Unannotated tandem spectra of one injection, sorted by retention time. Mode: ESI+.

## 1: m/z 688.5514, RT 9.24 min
111.042=15 | 125.058=9 | 135.116=9 | 181.121=100 | 183.133=13 | 231.101=14 | 265.249=10 | 265.273=8 | 282.276=27 | 283.280=18 | 301.178=42 | 301.292=8 | 302.181=14 | 319.188=16 | 329.175=12 | 573.486=8 | 649.638=10 | 667.639=10

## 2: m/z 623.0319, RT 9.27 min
289.942=7 | 329.960=7 | 331.951=10 | 351.958=8 | 353.954=6 | 393.970=24 | 413.975=13 | 415.972=12 | 416.956=6 | 455.986=19 | 457.984=6 | 475.993=18 | 477.988=43 | 540.007=100 | 541.008=9 | 558.017=36 | 559.017=6 | 623.031=95

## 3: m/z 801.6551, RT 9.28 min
247.240=5 | 259.241=30 | 276.266=100 | 277.269=21 | 294.280=11 | 300.286=21 | 301.291=8 | 338.302=6 | 366.331=7 | 378.334=6 | 396.346=14 | 558.523=32 | 559.524=10 | 560.538=10 | 576.536=23 | 577.539=8 | 738.585=10 | 739.589=5

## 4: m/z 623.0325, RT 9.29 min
289.943=6 | 290.926=5 | 291.939=8 | 331.952=14 | 351.960=10 | 373.966=6 | 393.971=23 | 395.965=4 | 413.977=12 | 415.971=13 | 455.989=17 | 457.980=4 | 475.993=23 | 477.988=45 | 540.005=100 | 541.007=14 | 558.017=34 | 623.031=100

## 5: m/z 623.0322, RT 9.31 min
287.947=6 | 289.944=10 | 291.938=5 | 331.952=13 | 351.959=9 | 393.969=24 | 395.966=5 | 411.981=5 | 413.975=17 | 415.971=18 | 455.985=22 | 457.983=7 | 475.992=29 | 477.988=43 | 540.006=100 | 541.011=12 | 558.018=28 | 623.031=86

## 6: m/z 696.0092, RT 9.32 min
115.109=25 | 117.089=20 | 157.116=8 | 159.136=9 | 173.153=100 | 174.156=25 | 175.132=8 | 185.137=9 | 231.194=41 | 232.199=9 | 233.172=21 | 261.221=15 | 311.221=15 | 369.257=9 | 371.240=17 | 595.471=8 | 599.489=8 | 693.609=8

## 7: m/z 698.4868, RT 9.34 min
115.106=9 | 117.092=11 | 173.151=66 | 174.157=9 | 214.156=7 | 231.194=18 | 232.194=5 | 233.173=17 | 255.153=6 | 289.240=6 | 311.219=5 | 371.232=8 | 429.279=6 | 485.356=5 | 487.326=4 | 543.387=4 | 599.503=7 | 698.489=100

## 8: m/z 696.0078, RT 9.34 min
115.071=6 | 115.107=14 | 117.091=10 | 173.151=100 | 174.153=11 | 185.133=9 | 214.154=11 | 231.191=40 | 233.175=12 | 249.205=7 | 289.235=7 | 312.220=6 | 347.281=8 | 369.260=7 | 371.239=8 | 387.282=6 | 429.281=10 | 679.464=8

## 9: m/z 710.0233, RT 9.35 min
115.109=27 | 117.088=25 | 173.151=100 | 174.154=15 | 175.135=12 | 231.195=31 | 232.199=10 | 233.174=20 | 243.181=8 | 249.206=8 | 250.136=7 | 255.158=11 | 289.242=10 | 291.211=12 | 292.220=10 | 421.341=11 | 429.273=8 | 706.623=7

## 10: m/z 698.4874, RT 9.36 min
115.110=10 | 117.089=3 | 173.151=30 | 174.154=6 | 185.132=5 | 214.155=3 | 231.191=10 | 233.171=2 | 243.171=4 | 347.279=2 | 371.240=3 | 429.281=4 | 445.311=2 | 487.321=2 | 543.381=2 | 577.506=2 | 599.492=4 | 698.483=100

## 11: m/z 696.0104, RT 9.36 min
115.108=19 | 116.111=6 | 117.087=12 | 173.150=100 | 174.155=13 | 175.130=11 | 185.130=10 | 214.154=9 | 231.192=25 | 232.194=8 | 233.172=13 | 243.170=6 | 289.235=6 | 311.216=9 | 369.259=7 | 429.276=10 | 595.471=6 | 599.499=7

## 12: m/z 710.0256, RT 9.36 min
115.108=14 | 117.089=18 | 173.150=100 | 174.151=20 | 175.129=34 | 215.156=8 | 231.191=19 | 233.173=16 | 250.140=33 | 289.236=12 | 369.245=8 | 421.348=10 | 551.319=10 | 607.374=13 | 659.463=8 | 706.625=25 | 707.156=9 | 707.623=16

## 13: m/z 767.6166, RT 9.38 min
165.165=4 | 188.146=5 | 194.999=14 | 216.133=7 | 244.132=14 | 262.139=19 | 263.147=4 | 280.150=11 | 290.134=13 | 291.204=4 | 306.134=9 | 308.147=100 | 309.153=30 | 312.155=4 | 326.160=10 | 666.529=8 | 706.628=5 | 767.607=6

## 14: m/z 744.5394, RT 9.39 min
110.067=5 | 216.138=5 | 244.133=5 | 253.104=6 | 262.143=6 | 264.264=17 | 278.137=4 | 308.146=27 | 309.155=10 | 310.150=5 | 460.261=5 | 572.395=17 | 573.386=5 | 632.416=7 | 684.520=19 | 685.521=11 | 742.537=8 | 744.537=100

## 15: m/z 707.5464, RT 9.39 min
115.109=9 | 150.067=4 | 173.151=38 | 175.130=6 | 232.191=5 | 250.142=7 | 645.387=5 | 663.445=4 | 705.399=100 | 707.539=5

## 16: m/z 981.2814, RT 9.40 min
167.053=39 | 225.041=33 | 239.093=78 | 240.093=15 | 281.050=11 | 299.060=100 | 300.062=23 | 301.057=13 | 355.069=60 | 356.069=24 | 357.066=14 | 359.026=51 | 360.029=20 | 415.035=23 | 429.089=41 | 430.087=19 | 431.085=10 | 503.105=18

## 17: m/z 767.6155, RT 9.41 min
173.131=7 | 182.079=6 | 194.998=8 | 234.148=11 | 246.153=8 | 251.088=24 | 262.143=9 | 263.148=5 | 272.126=9 | 280.155=8 | 290.134=19 | 306.134=14 | 308.147=100 | 309.153=22 | 326.160=6 | 437.339=6 | 452.339=6 | 767.609=8

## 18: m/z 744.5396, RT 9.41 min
184.065=5 | 244.132=8 | 251.089=41 | 252.091=7 | 269.100=7 | 280.153=7 | 308.147=21 | 309.152=6 | 326.163=5 | 421.244=5 | 572.392=11 | 573.384=4 | 630.393=5 | 632.405=17 | 684.514=14 | 685.521=10 | 742.531=12 | 744.541=100

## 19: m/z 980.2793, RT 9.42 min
167.054=42 | 225.041=29 | 239.093=96 | 240.095=20 | 295.103=15 | 299.061=100 | 300.062=27 | 301.056=11 | 355.069=67 | 356.071=23 | 357.065=15 | 359.027=64 | 360.028=20 | 415.036=22 | 416.039=11 | 429.089=46 | 430.088=19 | 503.107=23

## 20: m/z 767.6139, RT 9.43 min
191.180=7 | 194.996=12 | 216.135=10 | 218.149=6 | 251.090=12 | 262.144=9 | 272.125=5 | 280.151=15 | 281.147=6 | 288.125=12 | 290.139=19 | 306.129=11 | 308.147=100 | 309.152=19 | 326.159=11 | 327.165=6 | 467.316=12 | 767.609=9

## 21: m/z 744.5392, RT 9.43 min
135.115=5 | 183.074=5 | 216.098=5 | 216.142=8 | 241.189=5 | 251.087=16 | 308.146=21 | 309.152=7 | 489.324=5 | 490.292=7 | 572.397=7 | 573.390=11 | 632.416=14 | 633.429=8 | 684.522=16 | 685.530=4 | 742.522=14 | 744.546=100

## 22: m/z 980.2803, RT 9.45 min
167.053=42 | 225.041=42 | 239.092=97 | 240.095=20 | 285.008=12 | 295.103=14 | 299.059=100 | 300.062=27 | 301.059=16 | 355.068=72 | 356.070=22 | 359.027=66 | 360.028=17 | 361.024=14 | 415.035=26 | 429.087=50 | 430.088=26 | 503.109=17

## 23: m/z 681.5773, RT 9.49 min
109.100=7 | 190.120=14 | 192.135=19 | 201.158=6 | 236.125=13 | 252.267=6 | 262.099=13 | 264.120=100 | 264.271=8 | 265.125=17 | 265.250=7 | 266.125=6 | 282.134=26 | 282.277=30 | 283.134=9 | 300.286=12 | 648.633=6 | 666.651=9

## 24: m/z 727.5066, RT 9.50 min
115.109=25 | 117.088=11 | 173.149=77 | 174.156=11 | 185.133=16 | 210.077=6 | 214.152=18 | 231.194=36 | 233.174=7 | 289.232=7 | 347.284=10 | 371.240=15 | 382.212=10 | 545.384=7 | 659.470=8 | 666.527=16 | 667.522=9 | 727.507=100

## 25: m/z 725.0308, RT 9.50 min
101.094=8 | 115.109=24 | 117.088=18 | 173.151=100 | 174.153=14 | 175.132=11 | 214.152=13 | 231.194=46 | 233.173=8 | 289.234=13 | 309.223=6 | 311.215=7 | 347.276=8 | 382.214=8 | 429.280=9 | 469.326=8 | 487.320=7 | 666.534=10

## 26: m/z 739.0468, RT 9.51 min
115.108=32 | 117.088=11 | 173.153=100 | 174.155=13 | 175.128=14 | 185.134=11 | 231.194=43 | 233.179=11 | 289.236=7 | 371.236=10 | 409.347=7 | 543.388=8 | 551.505=10 | 575.437=15 | 576.445=8 | 630.400=7 | 735.460=7 | 737.503=14

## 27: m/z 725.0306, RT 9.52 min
115.108=16 | 117.088=10 | 173.151=100 | 174.155=9 | 175.128=7 | 185.131=23 | 214.153=24 | 231.192=56 | 233.174=12 | 243.176=6 | 272.196=8 | 289.234=17 | 369.257=10 | 371.246=6 | 387.268=7 | 429.281=12 | 451.314=12 | 666.529=8

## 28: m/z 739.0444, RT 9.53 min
115.105=11 | 117.087=21 | 157.118=7 | 164.007=8 | 173.151=100 | 174.154=11 | 175.134=22 | 185.133=9 | 214.155=7 | 231.199=26 | 233.172=19 | 289.240=12 | 371.246=14 | 387.273=7 | 575.427=18 | 576.427=8 | 737.529=12 | 739.044=13

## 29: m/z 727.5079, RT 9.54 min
115.109=8 | 117.086=3 | 173.151=27 | 174.154=4 | 185.130=7 | 214.152=5 | 231.194=12 | 233.175=3 | 243.172=4 | 311.219=2 | 369.261=3 | 371.242=3 | 429.279=5 | 666.538=4 | 710.666=3 | 711.668=2 | 725.534=2 | 727.509=100

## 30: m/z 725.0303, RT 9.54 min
115.109=24 | 117.090=9 | 173.151=100 | 174.154=9 | 175.129=10 | 185.131=17 | 214.152=24 | 231.193=41 | 232.199=5 | 233.172=11 | 243.175=9 | 289.238=10 | 311.219=5 | 347.279=5 | 369.255=5 | 371.232=4 | 427.302=4 | 429.282=8

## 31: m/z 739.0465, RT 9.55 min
115.111=13 | 117.090=20 | 159.136=8 | 173.152=100 | 174.154=21 | 175.133=15 | 189.149=6 | 214.153=7 | 231.192=43 | 233.170=22 | 243.175=7 | 249.207=6 | 347.278=10 | 371.233=8 | 411.356=7 | 427.307=7 | 429.275=8 | 575.429=17

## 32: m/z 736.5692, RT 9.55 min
115.109=41 | 117.085=7 | 159.134=7 | 173.150=100 | 175.131=9 | 177.085=8 | 231.195=44 | 233.175=44 | 265.176=12 | 278.229=9 | 289.234=11 | 291.217=9 | 345.182=10 | 411.358=9 | 488.325=8 | 575.429=12 | 733.559=59 | 734.562=52

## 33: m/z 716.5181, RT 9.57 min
117.089=14 | 135.098=7 | 157.127=8 | 164.145=7 | 173.151=100 | 174.154=14 | 185.132=14 | 190.111=6 | 231.193=23 | 370.259=9 | 371.244=9 | 429.279=15 | 487.315=9 | 543.398=15 | 561.379=7 | 617.464=7 | 620.475=7 | 659.478=7

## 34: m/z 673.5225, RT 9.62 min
177.085=100 | 178.090=10 | 193.119=43 | 194.118=5 | 209.150=4 | 243.217=6 | 261.224=5 | 265.174=32 | 266.184=6 | 337.234=43 | 338.237=9 | 409.291=4 | 497.388=7 | 577.513=7

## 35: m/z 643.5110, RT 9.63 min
177.086=100 | 178.089=11 | 193.117=62 | 194.119=7 | 337.232=43 | 338.236=4 | 353.264=5 | 497.379=13 | 498.383=5

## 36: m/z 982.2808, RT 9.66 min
167.054=26 | 225.042=45 | 239.091=68 | 240.091=28 | 295.103=17 | 299.060=100 | 300.060=31 | 301.058=16 | 355.069=72 | 356.070=27 | 359.027=51 | 360.030=17 | 361.026=16 | 415.037=25 | 429.089=53 | 430.089=21 | 431.090=16 | 503.104=28

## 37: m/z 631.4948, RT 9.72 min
418.250=23 | 419.246=8 | 474.313=100 | 475.317=39 | 476.309=5 | 530.374=63 | 531.379=23 | 586.438=36 | 587.443=19

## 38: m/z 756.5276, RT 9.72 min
115.109=19 | 117.087=6 | 173.151=77 | 174.154=11 | 185.129=21 | 189.146=7 | 231.192=27 | 232.195=9 | 233.171=16 | 243.171=7 | 272.200=9 | 285.095=8 | 289.233=15 | 347.284=7 | 427.297=10 | 429.275=13 | 485.348=10 | 756.530=100

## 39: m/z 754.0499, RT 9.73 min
115.109=24 | 117.091=12 | 173.151=100 | 174.155=15 | 185.133=24 | 191.163=10 | 214.151=24 | 231.197=30 | 232.202=8 | 233.175=13 | 249.203=15 | 255.153=11 | 289.236=21 | 387.276=11 | 427.305=9 | 429.277=8 | 485.353=9 | 487.325=8

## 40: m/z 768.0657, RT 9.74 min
115.108=40 | 117.086=8 | 118.096=11 | 173.151=100 | 174.149=13 | 175.130=16 | 193.153=8 | 195.003=8 | 231.193=50 | 233.174=24 | 234.178=14 | 243.187=9 | 289.242=10 | 291.216=10 | 369.267=9 | 435.314=10 | 553.423=8 | 766.172=10

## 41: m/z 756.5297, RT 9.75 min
115.108=11 | 173.150=42 | 174.153=5 | 185.133=12 | 214.150=11 | 231.196=15 | 243.173=5 | 249.201=4 | 255.157=4 | 289.239=5 | 311.223=4 | 369.257=4 | 429.283=9 | 487.326=4 | 543.382=5 | 621.421=4 | 754.546=7 | 756.529=100

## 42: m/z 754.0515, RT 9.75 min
101.095=4 | 115.109=25 | 117.088=17 | 157.119=5 | 173.151=100 | 174.152=17 | 185.134=14 | 214.156=15 | 231.194=20 | 232.200=10 | 233.173=4 | 243.170=5 | 289.238=9 | 369.268=11 | 371.238=7 | 389.254=4 | 429.276=7 | 487.328=9

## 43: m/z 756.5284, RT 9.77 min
115.108=11 | 117.088=10 | 173.150=67 | 174.153=15 | 176.133=4 | 185.133=9 | 214.156=14 | 231.194=27 | 233.170=11 | 243.174=5 | 289.237=10 | 347.279=5 | 369.262=7 | 371.235=5 | 429.275=8 | 445.306=5 | 543.389=4 | 756.527=100

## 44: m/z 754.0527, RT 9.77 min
115.111=21 | 117.090=7 | 173.152=100 | 174.157=9 | 185.132=12 | 214.154=20 | 231.197=31 | 232.197=8 | 233.169=11 | 243.175=16 | 249.208=8 | 289.230=9 | 301.720=7 | 307.242=7 | 369.267=7 | 371.235=6 | 424.330=6 | 429.278=21

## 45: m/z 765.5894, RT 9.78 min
101.095=9 | 117.089=18 | 123.133=8 | 137.125=7 | 173.152=100 | 174.153=15 | 175.130=12 | 177.143=7 | 195.003=15 | 197.114=9 | 201.166=10 | 214.150=15 | 231.192=37 | 233.176=11 | 289.237=11 | 291.214=8 | 522.393=7 | 551.512=10

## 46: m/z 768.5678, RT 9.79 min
109.066=8 | 115.075=9 | 115.112=13 | 116.111=8 | 155.019=7 | 173.150=100 | 174.159=8 | 194.999=21 | 221.083=7 | 231.196=56 | 233.171=10 | 308.246=8 | 309.224=9 | 371.242=8 | 411.366=8 | 423.363=8 | 431.287=7 | 733.513=9

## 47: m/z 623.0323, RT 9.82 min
125.988=15 | 274.936=8 | 289.941=9 | 292.925=9 | 331.957=18 | 351.960=9 | 393.968=22 | 413.974=20 | 415.973=17 | 455.990=25 | 457.986=9 | 475.993=34 | 477.991=75 | 478.989=9 | 540.006=100 | 541.006=13 | 558.017=41 | 623.031=93

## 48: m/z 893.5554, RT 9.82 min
380.167=7 | 539.241=100 | 540.245=34 | 541.246=5 | 583.229=4 | 615.253=20 | 616.261=7 | 893.554=13

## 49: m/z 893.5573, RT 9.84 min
539.241=100 | 540.243=36 | 541.246=7 | 615.255=15 | 616.260=5 | 893.556=10

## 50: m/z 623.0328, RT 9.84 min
289.938=12 | 291.938=17 | 331.951=18 | 351.961=12 | 393.970=47 | 405.376=16 | 413.973=12 | 415.975=29 | 455.985=22 | 457.982=13 | 475.996=24 | 477.986=47 | 478.987=9 | 540.006=100 | 540.999=13 | 558.018=32 | 559.021=9 | 623.035=94

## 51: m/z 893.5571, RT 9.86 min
539.241=100 | 540.244=32 | 541.246=6 | 615.256=18 | 616.262=6 | 893.559=14

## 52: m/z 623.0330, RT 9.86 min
269.938=9 | 274.937=9 | 289.945=15 | 311.948=8 | 349.958=7 | 351.954=11 | 393.969=23 | 395.976=11 | 413.976=20 | 415.970=9 | 455.981=21 | 457.980=8 | 475.997=13 | 477.991=55 | 478.986=10 | 540.003=84 | 558.018=22 | 623.033=100

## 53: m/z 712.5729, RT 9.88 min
121.096=7 | 123.079=7 | 149.056=6 | 151.032=7 | 174.133=9 | 177.052=18 | 195.063=15 | 211.057=9 | 221.041=33 | 239.053=100 | 240.053=16 | 257.062=8 | 260.146=10 | 295.115=20 | 313.130=11 | 356.253=8 | 425.323=6 | 709.485=8

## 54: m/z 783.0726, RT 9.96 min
115.111=15 | 173.150=74 | 175.129=13 | 185.131=15 | 214.151=22 | 231.191=35 | 233.177=18 | 249.206=17 | 289.240=13 | 347.275=13 | 391.259=48 | 392.260=13 | 409.268=32 | 521.392=100 | 522.396=32 | 605.459=12 | 735.598=31 | 736.597=20

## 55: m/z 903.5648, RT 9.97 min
492.263=18 | 519.236=45 | 520.243=58 | 533.256=41 | 548.276=38 | 591.257=100 | 592.269=63 | 593.272=68 | 594.277=45 | 609.270=74 | 610.279=43 | 660.322=19 | 758.432=19 | 801.460=48 | 802.471=34 | 885.544=19 | 901.548=19 | 903.572=89

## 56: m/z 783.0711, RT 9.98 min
115.107=34 | 117.090=22 | 173.150=100 | 175.130=22 | 185.131=21 | 231.193=51 | 232.195=18 | 233.172=24 | 255.154=22 | 301.219=9 | 311.216=14 | 391.260=17 | 427.308=12 | 429.277=20 | 521.388=38 | 522.398=11 | 735.593=22 | 736.586=8

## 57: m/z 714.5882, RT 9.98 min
132.086=7 | 149.125=6 | 177.050=20 | 181.087=7 | 187.151=8 | 189.127=7 | 195.057=12 | 197.078=25 | 213.076=7 | 221.045=31 | 223.058=13 | 239.053=100 | 241.070=72 | 295.115=15 | 297.130=8 | 341.073=6 | 433.305=7 | 631.396=7

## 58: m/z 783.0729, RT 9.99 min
115.108=19 | 116.115=5 | 117.091=14 | 173.151=100 | 174.160=8 | 175.129=9 | 184.067=15 | 185.134=11 | 214.150=17 | 231.194=37 | 232.194=7 | 233.171=13 | 249.202=5 | 272.199=5 | 307.242=7 | 371.233=10 | 487.318=5 | 603.403=7

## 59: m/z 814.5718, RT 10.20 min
115.107=10 | 117.088=12 | 173.151=100 | 174.155=9 | 184.076=8 | 185.131=18 | 214.152=18 | 231.192=46 | 232.195=8 | 233.172=10 | 250.210=8 | 272.187=8 | 289.240=12 | 369.252=8 | 371.237=8 | 487.339=7 | 563.419=8 | 814.565=54

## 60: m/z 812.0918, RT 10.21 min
115.109=28 | 117.086=14 | 140.070=10 | 147.051=9 | 173.151=100 | 174.150=11 | 175.130=8 | 191.161=11 | 214.155=10 | 231.194=60 | 233.173=32 | 243.173=10 | 272.200=10 | 289.236=9 | 291.230=9 | 311.215=8 | 429.284=19 | 735.544=11

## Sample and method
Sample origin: Atta texana
Acquired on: maXis
Setting: fungus garden layer B
Material: fungus garden
Extract: dichloromethane-methanol (2:1)
Method: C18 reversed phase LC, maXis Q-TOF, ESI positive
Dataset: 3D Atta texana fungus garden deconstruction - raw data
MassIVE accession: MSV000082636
